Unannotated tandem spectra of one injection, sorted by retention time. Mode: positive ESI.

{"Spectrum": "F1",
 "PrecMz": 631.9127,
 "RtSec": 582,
 "msms": [[100.112, 16], [147.117, 7], [154.084, 7], [182.116, 14], [210.151, 32], [224.163, 17], [240.159, 8], [331.704, 7], [335.257, 7], [337.207, 18], [355.214, 12], [396.227, 7], [418.270, 7], [431.267, 8], [438.249, 7], [445.756, 8], [480.811, 7], [521.325, 10], [528.838, 7], [551.355, 11], [564.864, 22], [565.367, 17], [565.863, 15], [572.861, 15], [573.361, 10], [573.861, 13], [614.893, 7], [615.418, 7], [619.885, 9], [620.410, 11], [620.902, 10], [624.458, 7], [628.905, 73], [629.406, 100], [629.908, 76], [631.917, 57]]}

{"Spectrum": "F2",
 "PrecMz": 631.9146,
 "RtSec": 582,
 "msms": [[100.113, 14], [165.093, 10], [171.126, 10], [182.123, 9], [210.149, 23], [211.161, 8], [224.165, 27], [225.084, 8], [331.699, 11], [353.201, 9], [355.219, 8], [417.254, 8], [466.265, 9], [496.786, 10], [502.843, 9], [522.838, 8], [528.836, 8], [551.349, 9], [558.379, 9], [558.863, 9], [564.872, 28], [565.354, 39], [565.865, 13], [566.360, 9], [572.864, 37], [573.355, 25], [573.859, 11], [614.916, 9], [615.404, 22], [619.892, 19], [620.385, 13], [620.913, 16], [628.907, 96], [629.406, 100], [629.908, 92], [631.913, 96]]}

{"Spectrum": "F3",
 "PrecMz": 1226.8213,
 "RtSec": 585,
 "msms": [[182.108, 15], [199.148, 27], [213.130, 12], [224.162, 25], [225.180, 13], [226.186, 12], [253.163, 12], [298.214, 23], [301.155, 23], [303.177, 14], [342.299, 13], [383.765, 12], [397.286, 15], [510.392, 15], [553.349, 12], [573.848, 20], [591.330, 15], [616.387, 15], [620.891, 14], [622.410, 12], [628.884, 13], [629.407, 23], [636.385, 12], [647.303, 13], [650.265, 13], [674.255, 13], [717.877, 12], [723.480, 21], [791.537, 13], [1134.778, 12], [1196.812, 31], [1198.794, 15], [1221.850, 20], [1222.877, 20], [1224.807, 26], [1226.820, 100]]}

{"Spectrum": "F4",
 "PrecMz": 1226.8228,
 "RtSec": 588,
 "msms": [[158.154, 9], [184.140, 10], [186.113, 9], [199.147, 9], [210.148, 12], [212.124, 9], [224.164, 19], [225.166, 23], [230.142, 9], [270.183, 9], [325.092, 8], [326.244, 9], [397.275, 10], [441.313, 10], [487.182, 9], [569.171, 10], [618.342, 9], [628.907, 10], [629.413, 10], [629.886, 13], [637.403, 9], [640.368, 10], [657.900, 9], [679.493, 9], [686.350, 9], [805.918, 9], [820.286, 10], [1077.713, 9], [1196.841, 16], [1197.800, 22], [1205.857, 10], [1220.326, 9], [1224.787, 9], [1224.820, 10], [1224.948, 9], [1226.822, 100]]}

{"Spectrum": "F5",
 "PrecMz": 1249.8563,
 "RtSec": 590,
 "msms": [[100.041, 25], [142.086, 38], [156.102, 20], [199.144, 29], [211.154, 14], [224.169, 45], [225.167, 15], [228.135, 15], [242.105, 36], [299.189, 14], [323.234, 21], [326.251, 18], [327.188, 14], [425.316, 46], [426.335, 13], [498.337, 15], [508.360, 17], [582.402, 14], [596.382, 15], [628.893, 17], [629.402, 36], [637.396, 23], [637.466, 22], [638.900, 17], [710.461, 14], [723.454, 32], [836.537, 13], [1226.825, 13], [1230.782, 16], [1231.809, 14], [1232.828, 100], [1233.832, 56], [1234.852, 45], [1244.119, 13], [1244.874, 17], [1246.822, 17]]}

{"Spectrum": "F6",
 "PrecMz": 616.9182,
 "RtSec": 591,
 "msms": [[100.039, 40], [100.112, 81], [101.117, 21], [114.094, 24], [142.084, 28], [143.083, 29], [155.071, 24], [156.102, 31], [157.098, 49], [168.098, 27], [171.151, 22], [186.112, 98], [187.114, 24], [199.143, 69], [202.087, 22], [210.151, 32], [224.164, 100], [241.188, 23], [242.101, 37], [270.182, 67], [271.166, 86], [272.167, 23], [298.212, 27], [299.160, 42], [313.153, 30], [323.235, 23], [325.154, 21], [326.160, 20], [352.189, 23], [370.195, 20], [397.282, 24], [411.312, 20], [425.310, 25], [426.326, 22], [614.315, 20], [614.399, 23]]}

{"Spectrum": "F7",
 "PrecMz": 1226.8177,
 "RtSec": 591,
 "msms": [[100.085, 6], [100.111, 6], [116.095, 6], [155.069, 6], [157.100, 6], [202.129, 6], [210.146, 6], [213.129, 5], [224.165, 7], [277.216, 5], [295.086, 6], [301.145, 9], [323.239, 6], [365.335, 6], [425.307, 11], [425.335, 10], [441.314, 7], [479.260, 6], [602.387, 7], [613.315, 6], [614.898, 9], [622.362, 5], [622.402, 7], [628.914, 18], [629.385, 7], [629.913, 9], [666.365, 8], [697.776, 6], [723.480, 6], [1196.810, 19], [1197.831, 6], [1198.802, 11], [1224.765, 7], [1224.817, 13], [1225.031, 6], [1226.828, 100]]}

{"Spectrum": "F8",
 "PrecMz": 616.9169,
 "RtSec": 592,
 "msms": [[100.039, 18], [100.112, 69], [128.108, 19], [142.087, 29], [156.105, 26], [156.140, 18], [157.097, 21], [171.151, 23], [185.130, 16], [186.113, 70], [199.144, 100], [200.144, 16], [210.152, 21], [224.166, 80], [225.168, 16], [242.106, 56], [270.187, 21], [271.167, 64], [298.210, 35], [314.151, 25], [319.228, 80], [320.227, 17], [323.234, 18], [326.156, 20], [334.147, 23], [335.134, 16], [336.135, 16], [354.277, 20], [383.262, 17], [397.281, 37], [425.317, 23], [426.328, 18], [441.333, 20], [510.357, 23], [557.859, 18], [614.393, 24]]}

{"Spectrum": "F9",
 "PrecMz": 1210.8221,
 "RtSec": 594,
 "msms": [[142.083, 2], [171.149, 2], [194.117, 2], [213.121, 2], [224.170, 4], [225.171, 3], [270.188, 3], [286.187, 2], [340.221, 3], [366.228, 2], [397.287, 5], [411.159, 2], [412.313, 2], [613.891, 4], [614.312, 2], [615.384, 3], [615.424, 2], [645.250, 3], [657.935, 2], [669.817, 2], [679.464, 3], [680.467, 2], [764.430, 2], [792.587, 3], [793.590, 3], [808.588, 3], [877.579, 2], [1098.738, 2], [1189.844, 5], [1190.861, 4], [1206.852, 2], [1207.828, 3], [1208.802, 5], [1208.820, 3], [1208.845, 4], [1210.827, 100]]}

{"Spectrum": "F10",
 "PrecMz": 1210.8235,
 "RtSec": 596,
 "msms": [[127.097, 2], [195.134, 2], [213.138, 2], [224.168, 4], [225.165, 2], [253.159, 2], [270.182, 5], [297.216, 2], [299.046, 2], [301.155, 4], [323.236, 2], [329.176, 2], [397.286, 3], [398.279, 2], [411.349, 2], [511.265, 2], [524.388, 2], [598.903, 2], [603.807, 2], [613.894, 6], [614.385, 2], [621.891, 3], [660.272, 2], [675.338, 2], [679.498, 3], [680.493, 4], [709.486, 2], [855.840, 2], [1024.485, 2], [1075.813, 2], [1098.714, 2], [1188.854, 3], [1206.817, 3], [1208.781, 5], [1208.831, 3], [1210.822, 100]]}

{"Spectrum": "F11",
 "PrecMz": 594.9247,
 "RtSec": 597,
 "msms": [[100.041, 14], [100.112, 100], [114.093, 41], [128.106, 24], [142.089, 26], [153.055, 14], [156.103, 23], [156.138, 89], [157.099, 16], [157.137, 42], [166.122, 19], [180.103, 37], [182.119, 15], [185.128, 26], [194.116, 14], [210.149, 26], [211.154, 14], [212.129, 27], [224.165, 67], [225.169, 20], [227.174, 14], [241.192, 56], [269.184, 27], [270.182, 70], [301.150, 44], [302.157, 61], [312.230, 14], [317.115, 17], [319.226, 98], [320.225, 19], [340.223, 22], [397.283, 26], [411.298, 37], [454.306, 15], [510.376, 15], [524.383, 16]]}

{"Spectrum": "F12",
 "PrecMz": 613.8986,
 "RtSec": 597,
 "msms": [[100.044, 20], [100.112, 88], [128.107, 34], [142.087, 44], [143.084, 25], [156.101, 21], [157.098, 27], [168.099, 25], [182.119, 23], [186.112, 52], [199.143, 28], [210.150, 45], [224.165, 91], [242.098, 21], [253.149, 23], [270.182, 59], [271.165, 64], [281.161, 21], [298.214, 51], [299.167, 20], [299.220, 26], [301.143, 45], [313.152, 23], [319.222, 26], [323.228, 30], [325.152, 21], [335.126, 76], [335.216, 22], [336.127, 25], [354.283, 21], [543.858, 25], [557.842, 45], [558.349, 26], [558.858, 24], [604.890, 30], [613.902, 100]]}

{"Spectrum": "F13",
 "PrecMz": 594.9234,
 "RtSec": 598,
 "msms": [[100.042, 15], [100.113, 85], [101.115, 14], [114.092, 31], [128.107, 17], [138.129, 14], [142.089, 29], [156.102, 40], [156.139, 100], [157.099, 21], [157.136, 41], [166.122, 23], [185.131, 33], [199.144, 15], [210.150, 24], [212.123, 16], [213.160, 19], [224.166, 81], [225.170, 16], [227.176, 13], [241.192, 33], [256.202, 14], [269.186, 27], [270.182, 56], [284.198, 25], [301.148, 38], [302.156, 20], [319.225, 74], [340.232, 22], [383.271, 15], [397.283, 37], [411.300, 45], [412.309, 15], [453.305, 16], [524.382, 15], [552.377, 16]]}

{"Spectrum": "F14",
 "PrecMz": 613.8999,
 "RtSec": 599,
 "msms": [[100.111, 47], [133.089, 18], [142.086, 20], [144.098, 20], [156.140, 25], [171.150, 22], [186.115, 26], [199.146, 25], [202.088, 18], [210.152, 26], [211.159, 18], [224.166, 100], [227.176, 22], [257.189, 22], [270.179, 25], [271.166, 52], [289.174, 18], [298.211, 39], [301.144, 44], [302.144, 19], [314.161, 19], [319.230, 27], [323.223, 20], [325.157, 21], [335.127, 69], [397.283, 25], [425.314, 23], [481.315, 22], [497.369, 19], [548.855, 20], [557.856, 69], [558.356, 61], [558.852, 53], [567.431, 23], [604.889, 21], [613.898, 79]]}

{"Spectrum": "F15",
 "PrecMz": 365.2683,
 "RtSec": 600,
 "msms": [[77.066, 12], [95.088, 13], [109.096, 11], [121.104, 14], [123.116, 10], [129.066, 9], [130.979, 10], [133.101, 11], [136.029, 12], [148.054, 11], [149.057, 10], [158.011, 12], [169.104, 9], [172.035, 9], [175.154, 9], [177.172, 9], [189.163, 20], [193.076, 9], [204.177, 9], [204.931, 11], [216.027, 9], [230.006, 10], [233.044, 11], [237.099, 9], [243.105, 13], [247.239, 10], [249.133, 9], [257.151, 13], [261.051, 9], [267.208, 11], [297.056, 9], [304.110, 10], [304.145, 13], [308.117, 9], [342.795, 10], [365.267, 100]]}

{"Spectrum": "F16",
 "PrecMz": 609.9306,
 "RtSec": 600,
 "msms": [[100.041, 25], [100.112, 100], [101.119, 20], [128.105, 37], [143.085, 21], [156.101, 47], [156.141, 30], [157.101, 21], [171.150, 41], [172.134, 27], [197.132, 22], [199.147, 76], [200.144, 19], [202.086, 17], [212.128, 18], [224.165, 96], [225.164, 40], [228.131, 17], [242.191, 24], [255.170, 21], [257.189, 20], [270.182, 40], [271.180, 31], [284.201, 36], [298.211, 31], [299.211, 22], [313.149, 30], [319.230, 19], [323.234, 19], [335.131, 21], [341.214, 20], [354.277, 38], [355.244, 23], [397.286, 70], [425.319, 44], [557.851, 34]]}

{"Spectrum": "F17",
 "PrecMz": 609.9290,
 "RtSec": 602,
 "msms": [[100.039, 42], [100.075, 33], [100.112, 100], [128.107, 61], [142.085, 45], [154.088, 27], [156.104, 96], [156.137, 43], [157.098, 68], [167.127, 31], [171.149, 42], [172.134, 54], [182.120, 30], [185.098, 29], [199.145, 94], [202.083, 89], [224.165, 98], [226.106, 28], [228.123, 31], [241.185, 30], [243.173, 66], [257.143, 27], [257.186, 67], [268.176, 31], [270.184, 61], [285.185, 37], [298.214, 39], [313.155, 52], [323.237, 31], [325.159, 49], [354.208, 34], [425.311, 28], [426.320, 28], [510.364, 38], [543.868, 27], [557.852, 60]]}

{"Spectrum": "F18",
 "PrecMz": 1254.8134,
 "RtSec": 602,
 "msms": [[142.088, 4], [198.973, 5], [204.089, 5], [224.164, 8], [225.179, 4], [235.209, 4], [271.046, 4], [310.182, 4], [450.181, 4], [461.179, 4], [463.222, 5], [467.239, 5], [526.593, 5], [561.175, 4], [570.311, 5], [588.447, 4], [604.873, 4], [613.891, 4], [635.886, 4], [637.890, 4], [640.860, 4], [723.461, 5], [761.828, 4], [938.956, 4], [969.330, 4], [1029.798, 4], [1119.760, 4], [1197.326, 5], [1217.901, 5], [1226.820, 6], [1234.800, 8], [1234.865, 4], [1249.495, 6], [1252.797, 21], [1252.990, 5], [1254.817, 100]]}

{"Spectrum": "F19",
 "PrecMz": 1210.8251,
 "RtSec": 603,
 "msms": [[199.154, 1], [210.149, 3], [212.125, 2], [224.165, 3], [311.226, 1], [323.223, 1], [397.280, 1], [411.297, 3], [526.373, 1], [552.386, 1], [562.352, 1], [613.890, 3], [614.398, 3], [622.403, 2], [635.458, 1], [638.471, 1], [640.206, 1], [662.458, 2], [679.478, 1], [680.486, 2], [808.610, 1], [1070.642, 1], [1075.749, 1], [1077.748, 1], [1098.728, 3], [1099.728, 1], [1139.930, 2], [1182.821, 1], [1188.835, 2], [1189.839, 3], [1190.031, 1], [1190.843, 2], [1193.756, 1], [1208.813, 4], [1208.996, 1], [1210.824, 100]]}

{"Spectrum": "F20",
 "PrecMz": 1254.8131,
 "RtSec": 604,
 "msms": [[100.113, 6], [129.095, 5], [142.086, 9], [182.127, 5], [190.154, 6], [199.147, 9], [224.163, 7], [241.187, 6], [248.954, 5], [267.149, 6], [270.257, 5], [303.161, 9], [368.331, 6], [427.250, 6], [519.346, 7], [613.894, 17], [614.396, 5], [615.384, 6], [632.433, 5], [635.897, 5], [662.398, 5], [703.430, 5], [722.767, 5], [748.553, 5], [836.548, 6], [992.995, 6], [1044.585, 5], [1090.657, 5], [1226.811, 8], [1227.881, 5], [1234.827, 8], [1235.835, 6], [1235.907, 6], [1236.835, 5], [1252.806, 21], [1254.819, 100]]}

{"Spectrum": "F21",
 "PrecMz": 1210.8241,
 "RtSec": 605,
 "msms": [[156.140, 1], [210.141, 2], [211.151, 1], [212.127, 1], [224.163, 5], [226.113, 1], [241.193, 1], [283.199, 1], [369.296, 2], [397.301, 1], [398.286, 1], [411.297, 2], [437.318, 1], [524.394, 2], [553.383, 1], [554.387, 1], [613.889, 2], [614.405, 4], [615.912, 1], [621.866, 2], [638.468, 2], [662.474, 1], [679.482, 2], [709.506, 1], [1077.737, 1], [1098.720, 2], [1099.748, 2], [1100.761, 1], [1188.842, 2], [1189.842, 5], [1189.981, 2], [1190.847, 2], [1191.845, 2], [1193.840, 1], [1208.803, 2], [1210.823, 100]]}

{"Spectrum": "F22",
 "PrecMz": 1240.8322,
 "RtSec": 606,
 "msms": [[114.101, 4], [143.087, 3], [197.122, 3], [224.165, 4], [228.135, 3], [270.186, 3], [285.237, 3], [301.223, 5], [326.242, 3], [354.276, 4], [379.322, 3], [403.150, 3], [511.355, 3], [517.188, 3], [522.973, 3], [525.366, 4], [533.388, 3], [546.357, 3], [547.364, 5], [548.454, 3], [553.437, 3], [585.322, 3], [643.924, 3], [675.483, 3], [702.351, 3], [734.190, 3], [811.236, 3], [941.943, 3], [966.022, 3], [1168.746, 3], [1183.821, 3], [1218.844, 3], [1219.850, 6], [1232.152, 4], [1238.825, 36], [1240.829, 100]]}

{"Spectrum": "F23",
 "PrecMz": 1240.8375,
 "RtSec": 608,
 "msms": [[100.042, 3], [129.100, 4], [138.145, 4], [275.139, 4], [284.204, 4], [304.180, 4], [322.217, 4], [336.199, 3], [387.254, 4], [425.313, 3], [467.317, 4], [511.365, 4], [515.247, 4], [522.241, 4], [524.379, 5], [527.341, 4], [539.263, 3], [546.360, 3], [611.447, 4], [636.515, 4], [644.403, 4], [680.847, 4], [717.515, 4], [791.402, 4], [944.551, 4], [1004.807, 4], [1044.587, 5], [1115.660, 4], [1182.523, 4], [1218.907, 4], [1220.832, 4], [1220.891, 4], [1238.531, 3], [1238.823, 36], [1239.020, 7], [1240.837, 100]]}

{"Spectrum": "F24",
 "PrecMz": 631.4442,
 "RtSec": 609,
 "msms": [[100.114, 9], [121.069, 6], [121.097, 6], [138.095, 5], [156.101, 6], [181.115, 5], [188.095, 7], [212.220, 5], [246.961, 5], [252.214, 7], [281.272, 5], [291.230, 9], [297.169, 5], [301.144, 5], [318.943, 5], [319.228, 13], [319.270, 5], [320.221, 6], [337.190, 7], [341.163, 5], [351.257, 10], [353.202, 7], [355.195, 5], [407.159, 5], [446.725, 5], [506.916, 6], [522.350, 5], [544.310, 5], [559.380, 5], [565.365, 5], [618.393, 5], [627.879, 5], [628.902, 12], [629.235, 5], [629.404, 12], [631.441, 100]]}

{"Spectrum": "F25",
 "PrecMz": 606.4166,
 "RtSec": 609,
 "msms": [[100.039, 29], [100.113, 100], [114.091, 22], [133.086, 32], [156.104, 37], [156.140, 28], [170.115, 36], [172.134, 35], [199.124, 19], [199.146, 53], [210.147, 34], [211.145, 24], [224.166, 65], [225.174, 25], [226.110, 25], [253.165, 24], [255.167, 24], [283.166, 21], [284.191, 26], [285.192, 27], [301.135, 20], [323.239, 26], [325.160, 23], [326.219, 23], [326.246, 19], [340.220, 19], [354.271, 18], [383.271, 28], [397.287, 19], [422.271, 32], [425.324, 24], [449.300, 19], [481.317, 24], [486.330, 39], [552.386, 31], [589.371, 19]]}

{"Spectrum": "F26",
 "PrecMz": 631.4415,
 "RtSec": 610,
 "msms": [[133.066, 8], [168.100, 10], [175.093, 8], [181.136, 8], [185.185, 9], [201.099, 11], [247.212, 8], [251.180, 9], [287.231, 10], [291.239, 11], [317.155, 9], [317.268, 8], [319.221, 18], [323.247, 8], [327.232, 8], [335.129, 10], [338.210, 8], [355.185, 9], [363.217, 8], [375.291, 9], [404.028, 10], [404.408, 9], [408.743, 9], [424.744, 9], [425.773, 8], [472.811, 8], [506.255, 8], [523.334, 12], [564.341, 9], [581.093, 8], [615.469, 8], [627.905, 14], [628.432, 11], [628.906, 17], [629.418, 16], [631.442, 100]]}

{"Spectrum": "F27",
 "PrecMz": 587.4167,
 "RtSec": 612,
 "msms": [[100.125, 5], [106.027, 5], [114.090, 5], [115.088, 6], [120.093, 6], [123.124, 7], [124.082, 11], [180.103, 34], [181.106, 5], [208.173, 5], [225.169, 6], [228.144, 5], [262.166, 5], [263.200, 6], [271.825, 5], [276.218, 5], [289.140, 7], [299.141, 83], [299.205, 7], [300.142, 20], [301.151, 15], [303.169, 17], [304.170, 6], [307.248, 6], [342.254, 6], [348.215, 6], [352.255, 5], [356.923, 6], [376.208, 5], [384.208, 6], [397.280, 6], [464.221, 9], [472.293, 8], [495.381, 5], [524.360, 6], [587.416, 100]]}

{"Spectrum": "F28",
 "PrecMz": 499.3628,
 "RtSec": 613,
 "msms": [[98.982, 4], [118.995, 2], [120.089, 2], [133.016, 2], [133.087, 2], [155.014, 4], [156.996, 2], [164.157, 2], [169.122, 2], [173.016, 2], [183.921, 2], [191.115, 3], [213.052, 2], [217.107, 3], [221.151, 2], [235.135, 3], [258.139, 2], [261.146, 2], [261.222, 2], [263.161, 2], [291.223, 3], [311.266, 3], [343.189, 2], [343.260, 2], [345.694, 2], [359.168, 2], [363.301, 2], [387.312, 2], [397.470, 2], [428.681, 2], [447.044, 3], [481.327, 3], [497.287, 2], [497.353, 4], [497.826, 2], [499.362, 100]]}

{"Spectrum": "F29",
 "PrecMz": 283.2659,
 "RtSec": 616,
 "msms": [[91.054, 20], [93.071, 43], [94.072, 7], [95.086, 43], [97.066, 33], [97.101, 33], [101.061, 8], [105.070, 12], [107.086, 89], [108.088, 15], [109.102, 29], [111.081, 33], [111.117, 29], [121.102, 78], [122.106, 8], [123.118, 8], [125.096, 16], [135.118, 99], [136.120, 17], [137.132, 14], [139.112, 36], [149.134, 100], [150.136, 9], [153.128, 25], [154.129, 8], [163.148, 43], [164.153, 9], [165.165, 14], [167.144, 17], [177.165, 29], [181.159, 10], [191.179, 18], [195.179, 9], [205.197, 12], [209.191, 9], [247.243, 19]]}

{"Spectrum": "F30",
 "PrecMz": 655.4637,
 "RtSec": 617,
 "msms": [[149.137, 2], [171.001, 1], [185.012, 3], [189.006, 2], [203.023, 2], [215.057, 4], [253.086, 2], [257.082, 2], [259.084, 2], [262.239, 2], [271.089, 2], [285.104, 2], [299.116, 3], [309.139, 2], [310.248, 2], [333.154, 2], [335.170, 7], [336.182, 7], [337.185, 81], [337.380, 2], [338.189, 15], [339.187, 8], [351.254, 4], [352.253, 7], [353.196, 11], [353.271, 3], [354.196, 6], [355.195, 100], [356.198, 25], [357.196, 7], [373.205, 6], [374.207, 2], [637.454, 3], [638.464, 2], [653.392, 1], [655.460, 8]]}

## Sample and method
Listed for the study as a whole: Homo sapiens, Rattus norvegicus
Instrument: maXis
Preparation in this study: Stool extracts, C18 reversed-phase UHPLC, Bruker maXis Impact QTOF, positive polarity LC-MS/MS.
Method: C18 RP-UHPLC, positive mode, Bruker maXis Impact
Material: stool
Study: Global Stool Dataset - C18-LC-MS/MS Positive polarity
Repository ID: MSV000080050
